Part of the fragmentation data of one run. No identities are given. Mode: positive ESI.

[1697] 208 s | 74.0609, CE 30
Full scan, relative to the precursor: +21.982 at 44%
56.050(23)
56.966(54)
57.034(28)
57.068(2)
58.030(5)
66.833(2)
74.061(100)

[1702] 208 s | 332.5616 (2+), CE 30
97.029(16)
106.029(2)
123.055(100)
124.059(7)
136.062(82)
137.066(4)
232.083(3)
348.069(7)
428.037(3)

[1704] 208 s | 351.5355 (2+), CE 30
51.862(4)
52.438(3)
58.258(3)
58.785(3)
107.319(3)
123.056(100)
124.059(13)
136.062(8)
162.429(3)
193.195(4)
483.992(16)

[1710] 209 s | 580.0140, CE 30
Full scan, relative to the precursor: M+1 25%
63.059(22)
136.061(100)
137.855(24)
178.072(51)
232.082(24)
252.919(53)
289.994(27)
297.223(24)
483.990(47)

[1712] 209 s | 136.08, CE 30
55.935(12)
56.943(10)
72.938(28)
74.953(10)
90.948(100)
91.055(22)
97.008(2)
108.959(34)
116.966(9)
117.946(2)
118.943(16)
119.049(13)
125.961(4)

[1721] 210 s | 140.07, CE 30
74.097(40)
80.946(12)
84.960(29)
98.956(5)
102.971(7)
114.089(7)
115.970(3)
116.967(100)
117.966(7)
120.981(2)
121.040(3)
140.068(74)

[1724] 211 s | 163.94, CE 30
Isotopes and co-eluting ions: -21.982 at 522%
55.935(7)
69.034(2)
74.953(2)
84.960(5)
90.948(21)
91.055(3)
95.050(16)
99.044(2)
108.959(9)
116.966(4)
118.943(7)
118.968(4)
119.049(26)
119.976(9)
121.065(2)
123.044(100)
123.945(3)
136.953(20)
139.983(6)
147.044(15)
153.956(3)
154.964(3)

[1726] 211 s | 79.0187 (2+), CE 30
56.966(100)
58.505(3)
67.511(23)
76.516(39)
85.521(9)
88.024(4)

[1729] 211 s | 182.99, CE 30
91.055(6)
95.050(3)
113.964(6)
119.050(19)
120.053(3)
123.045(39)
124.048(5)
131.975(3)
136.076(100)
137.080(16)
147.045(17)
148.048(3)
165.055(39)
166.058(7)

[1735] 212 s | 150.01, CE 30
56.966(4)
84.960(100)
85.964(2)
89.941(2)
97.008(4)
99.004(14)
102.971(28)
105.004(5)
107.951(3)
120.981(16)
122.019(50)
123.014(4)
125.961(11)
130.967(2)
132.004(4)
132.998(3)

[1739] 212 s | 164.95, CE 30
90.948(10)
91.055(3)
95.050(19)
103.055(2)
108.959(4)
118.943(3)
119.049(28)
121.065(2)
123.044(100)
124.048(4)
136.954(9)
147.044(17)

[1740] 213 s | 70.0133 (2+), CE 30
56.966(100)
67.511(13)
76.516(33)
80.299(7)
86.512(6)
90.583(7)
98.990(7)
131.552(8)

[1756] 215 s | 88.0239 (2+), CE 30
56.966(100)
58.505(3)
60.045(2)
67.511(26)
70.066(5)
76.516(42)
79.019(7)
85.521(15)
88.024(14)
97.029(2)

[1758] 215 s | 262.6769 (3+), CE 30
56.607(63)
68.699(69)
76.798(67)
97.030(64)
123.055(100)
136.448(65)
177.726(65)

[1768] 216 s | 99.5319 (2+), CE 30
55.019(7)
56.966(100)
57.046(6)
58.505(8)
60.987(7)
67.511(36)
70.013(4)
71.050(8)
71.061(4)
72.045(17)
76.516(54)
78.998(16)
79.019(35)
82.030(4)
83.013(8)
85.521(14)
88.024(48)
97.008(94)
97.029(7)
116.995(8)
117.014(4)

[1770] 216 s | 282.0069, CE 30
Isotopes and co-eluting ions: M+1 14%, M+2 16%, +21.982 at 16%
89.998(27)
90.949(32)
92.099(38)
123.056(100)
136.076(38)
192.011(35)
208.005(43)
253.882(39)

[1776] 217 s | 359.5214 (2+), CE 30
71.646(2)
73.158(3)
88.073(3)
97.029(5)
123.056(100)
124.060(4)
136.062(16)
362.751(3)
401.991(4)
481.956(4)

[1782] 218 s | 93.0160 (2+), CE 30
56.966(100)
57.034(5)
60.959(48)
67.511(5)
69.508(6)
73.471(4)
76.516(6)
78.513(27)
81.015(5)
84.960(57)
95.050(18)
102.971(7)
117.495(4)
120.181(4)
120.981(8)

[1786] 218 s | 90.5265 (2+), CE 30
56.966(100)
58.505(5)
67.511(28)
72.938(4)
74.976(2)
76.516(52)
79.018(8)
85.521(12)
88.024(17)
97.029(2)

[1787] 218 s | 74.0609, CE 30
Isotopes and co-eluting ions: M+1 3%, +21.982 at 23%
51.697(2)
53.995(2)
55.055(3)
55.935(2)
56.050(21)
56.966(48)
57.034(27)
57.046(3)
57.071(2)
58.030(4)
74.061(100)

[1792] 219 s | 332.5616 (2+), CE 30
97.029(16)
106.029(2)
123.055(100)
124.059(7)
136.062(82)
137.066(4)
232.083(4)
348.070(7)
428.039(2)

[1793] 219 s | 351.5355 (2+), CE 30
123.056(100)
124.059(5)
136.062(11)
232.082(3)
252.920(5)
330.928(3)
465.986(3)
483.995(9)

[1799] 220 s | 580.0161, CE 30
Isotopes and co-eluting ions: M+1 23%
119.081(10)
136.062(100)
178.073(48)
232.083(25)
252.918(83)
270.929(22)
289.995(18)
330.927(26)
348.938(14)
351.953(45)
404.030(21)
465.982(24)
483.994(87)

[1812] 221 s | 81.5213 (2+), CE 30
53.039(13)
56.966(100)
60.958(24)
63.059(2)
64.671(2)
67.511(13)
69.507(9)
71.566(2)
74.976(2)
76.516(38)
78.513(11)
84.961(3)
97.009(2)
139.201(2)

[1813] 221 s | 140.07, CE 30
74.097(43)
80.946(13)
84.960(33)
98.956(5)
102.971(9)
114.089(8)
115.970(4)
116.966(100)
117.966(7)
120.981(3)
140.068(80)

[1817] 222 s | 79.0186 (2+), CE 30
56.966(100)
58.505(4)
67.511(35)
74.976(2)
76.516(42)
85.521(8)
88.024(3)

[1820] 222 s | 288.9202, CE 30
90.977(100)
123.055(17)
131.877(11)
153.134(10)
174.991(10)

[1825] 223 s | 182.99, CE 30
72.938(4)
90.948(5)
91.055(8)
95.050(3)
113.964(23)
118.943(2)
119.050(19)
120.053(2)
123.044(39)
124.048(5)
131.975(17)
136.076(100)
136.953(3)
137.080(17)
141.959(3)
147.044(19)
148.048(3)
159.969(7)
165.055(41)
166.059(8)

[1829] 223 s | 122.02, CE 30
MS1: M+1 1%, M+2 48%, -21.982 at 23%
56.966(11)
79.019(4)
80.050(8)
84.960(100)
85.964(3)
88.024(5)
95.050(3)
96.045(2)
97.008(7)
102.971(27)
105.004(10)
122.020(30)

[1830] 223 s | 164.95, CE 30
55.935(7)
72.938(6)
74.954(4)
88.953(3)
90.948(50)
91.055(3)
95.050(17)
108.959(23)
118.943(14)
118.968(4)
119.049(26)
119.975(8)
121.065(2)
123.044(100)
123.946(3)
124.048(5)
136.953(45)
137.987(3)
141.979(3)
147.045(18)
154.963(4)
164.949(7)

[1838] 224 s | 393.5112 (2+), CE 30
59.229(5)
97.029(8)
123.056(100)
136.062(9)
149.756(7)
220.214(6)
257.221(7)
265.138(8)
267.430(6)
333.222(7)
336.872(9)
448.063(6)
699.912(7)

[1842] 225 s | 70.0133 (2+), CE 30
56.966(100)
62.577(7)
67.511(31)
76.516(32)

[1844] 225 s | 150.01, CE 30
56.966(4)
84.960(100)
85.964(3)
90.904(5)
97.008(2)
99.004(15)
102.971(29)
105.004(6)
107.951(3)
120.981(16)
122.019(48)
123.014(3)
125.961(12)
128.019(3)
130.967(3)
132.004(3)
132.998(4)
138.991(4)

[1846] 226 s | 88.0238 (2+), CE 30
56.966(100)
58.506(4)
60.045(2)
67.511(28)
70.066(5)
74.976(2)
76.516(44)
79.019(9)
85.521(10)
88.024(14)

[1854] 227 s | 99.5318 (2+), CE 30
55.019(2)
56.966(97)
57.046(5)
58.505(2)
60.987(5)
67.511(36)
69.034(3)
70.013(2)
71.050(9)
71.061(5)
72.045(14)
76.516(52)
78.998(14)
79.019(23)
82.030(3)
83.014(7)
85.521(13)
88.024(44)
97.008(100)
97.029(8)
116.995(8)

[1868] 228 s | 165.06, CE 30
55.935(6)
56.943(3)
69.034(3)
72.938(7)
74.954(8)
84.961(4)
88.953(7)
90.949(73)
95.050(21)
108.959(39)
118.943(20)
119.050(30)
119.976(9)
121.974(4)
123.044(100)
123.946(2)
124.048(9)
136.954(67)
137.954(2)
141.979(4)
147.045(15)
154.964(10)

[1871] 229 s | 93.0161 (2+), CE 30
56.966(100)
57.034(5)
60.502(3)
60.958(25)
69.507(26)
71.896(3)
72.721(3)
76.516(6)
77.020(4)
77.173(3)
78.512(17)
84.961(45)
91.010(6)
95.050(16)
102.971(13)
105.045(7)
105.356(4)
119.922(4)
120.515(3)
142.469(3)
154.471(3)
171.207(3)

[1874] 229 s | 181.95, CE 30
55.935(3)
72.938(3)
90.948(4)
91.055(4)
113.964(15)
119.049(18)
123.044(36)
123.946(3)
131.975(15)
136.076(100)
136.954(4)
137.079(4)
147.044(19)
153.956(3)
159.969(6)
163.941(4)
165.055(41)
166.058(3)
181.951(8)

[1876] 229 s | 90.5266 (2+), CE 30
56.966(100)
58.505(4)
60.959(2)
67.511(27)
72.938(4)
74.976(2)
76.516(46)
79.018(8)
85.521(10)
88.024(17)
97.029(3)

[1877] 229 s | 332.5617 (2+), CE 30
97.029(16)
106.029(3)
123.055(100)
124.059(6)
136.062(83)
137.066(4)
232.084(4)
348.071(7)

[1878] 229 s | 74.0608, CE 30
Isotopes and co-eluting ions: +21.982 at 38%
55.055(4)
56.050(22)
56.058(3)
56.966(50)
57.034(22)
57.049(3)
57.071(3)
58.030(10)
74.061(100)

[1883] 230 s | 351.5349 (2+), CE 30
123.056(100)
124.059(6)
136.063(6)
178.072(2)
252.918(8)
330.931(3)
369.963(2)
465.980(3)
483.996(12)

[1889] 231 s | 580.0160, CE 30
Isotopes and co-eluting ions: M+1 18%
136.062(100)
178.073(48)
206.845(10)
232.084(11)
234.907(11)
252.919(77)
270.929(34)
271.984(13)
289.997(16)
330.928(49)
348.942(21)
351.951(39)
368.008(14)
369.962(11)
386.019(21)
388.242(12)
404.029(17)
415.696(10)
465.982(19)
483.995(83)
497.914(10)
519.274(10)

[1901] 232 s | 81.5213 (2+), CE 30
53.039(6)
54.035(4)
55.401(2)
56.966(100)
60.959(24)
67.511(15)
69.507(10)
76.516(36)
78.513(10)
84.960(4)
87.517(4)
143.825(2)

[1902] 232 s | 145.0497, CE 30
56.966(5)
69.035(2)
72.082(5)
80.946(3)
84.960(100)
85.029(5)
85.964(3)
97.008(2)
99.004(12)
99.045(4)
102.971(28)
115.971(2)
116.967(87)
117.967(6)
118.035(2)
120.981(15)
122.020(6)
128.020(6)
138.992(3)

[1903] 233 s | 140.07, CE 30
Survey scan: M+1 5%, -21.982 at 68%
74.097(46)
80.946(13)
84.960(29)
98.956(5)
102.971(8)
114.089(9)
115.971(4)
116.967(100)
117.966(7)
120.981(3)
140.068(81)

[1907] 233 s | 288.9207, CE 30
90.977(100)
98.250(10)
115.378(10)
116.348(11)
123.581(10)
125.663(10)
198.424(10)
278.942(12)

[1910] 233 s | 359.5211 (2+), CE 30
52.060(3)
55.748(3)
97.029(6)
97.154(3)
123.055(100)
123.224(3)
130.623(3)
136.062(15)
291.660(3)
336.542(3)
337.753(3)
367.921(3)
401.991(6)
459.513(3)
481.956(5)
586.646(3)
618.052(3)
702.320(3)

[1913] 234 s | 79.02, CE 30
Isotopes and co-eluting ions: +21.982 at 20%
56.966(100)
58.505(3)
67.511(31)
76.516(42)
79.019(2)

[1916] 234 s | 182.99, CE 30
55.935(4)
72.938(7)
90.948(12)
91.055(6)
113.964(52)
118.943(4)
119.049(20)
123.044(38)
123.945(5)
124.048(5)
131.975(59)
136.076(100)
136.954(12)
137.079(17)
141.959(10)
147.044(17)
153.957(4)
159.969(23)
163.941(5)
164.948(5)
165.055(40)
166.058(11)

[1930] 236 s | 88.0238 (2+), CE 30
56.966(100)
58.506(3)
60.045(2)
67.511(24)
70.066(5)
76.516(43)
79.019(7)
85.521(13)
88.024(13)
97.029(2)

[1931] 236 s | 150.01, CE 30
56.966(4)
84.961(100)
85.964(4)
90.904(2)
97.008(2)
99.004(16)
102.971(29)
105.004(6)
107.951(3)
120.981(17)
122.020(47)
123.014(3)
125.961(9)
130.967(2)
132.004(5)
132.998(5)
138.992(3)

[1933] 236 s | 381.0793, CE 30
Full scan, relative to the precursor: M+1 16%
123.056(100)
136.062(45)
141.157(27)
238.176(24)

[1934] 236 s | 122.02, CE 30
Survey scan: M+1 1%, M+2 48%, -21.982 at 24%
56.966(11)
80.050(5)
84.961(100)
85.964(3)
86.993(2)
97.008(7)
102.971(29)
105.004(10)
122.020(29)

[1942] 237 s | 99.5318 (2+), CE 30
55.019(5)
56.966(100)
57.046(6)
58.505(4)
60.987(5)
67.511(26)
69.034(3)
71.050(8)
71.061(2)
72.045(13)
76.516(54)
78.998(15)
79.019(25)
82.030(4)
83.013(7)
85.521(15)
88.024(57)
97.008(88)
97.029(7)
116.995(8)

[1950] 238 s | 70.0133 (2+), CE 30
56.966(100)
67.511(12)
76.516(35)

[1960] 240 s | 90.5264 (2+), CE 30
56.966(100)
58.506(4)
67.511(27)
72.938(4)
74.976(2)
76.516(48)
79.019(9)
85.521(12)
88.024(16)
97.029(3)

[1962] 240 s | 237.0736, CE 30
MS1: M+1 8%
84.961(43)
90.977(80)
172.953(52)
190.965(41)
194.944(47)
196.202(50)
213.923(100)

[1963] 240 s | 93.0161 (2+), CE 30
50.510(3)
54.754(3)
56.966(100)
60.959(32)
67.511(4)
69.508(6)
76.516(6)
78.512(20)
83.810(4)
84.961(37)
91.011(6)
91.016(3)
95.050(16)
102.971(8)
105.045(3)
112.052(4)
120.981(4)
122.329(3)
147.466(3)
158.917(3)
159.782(3)

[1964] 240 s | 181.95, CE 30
55.935(7)
72.938(6)
90.949(10)
91.055(4)
105.935(5)
108.959(4)
113.964(31)
119.050(18)
123.044(35)
123.946(9)
125.961(4)
131.975(35)
136.076(100)
136.954(10)
137.080(5)
141.959(6)
147.044(19)
153.956(8)
159.969(16)
163.941(10)
165.055(40)
181.951(21)

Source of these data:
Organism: Zea mays
MS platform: Thermo Q Exactive Orbitrap
Treatment: control temperature (normal day / normal night)
Material: Maize kernel
Time: 16 days after pollination
Method: positive mode
This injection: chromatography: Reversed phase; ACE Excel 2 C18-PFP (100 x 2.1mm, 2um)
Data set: 2014 Biotron Experiment Metabolites
Accession: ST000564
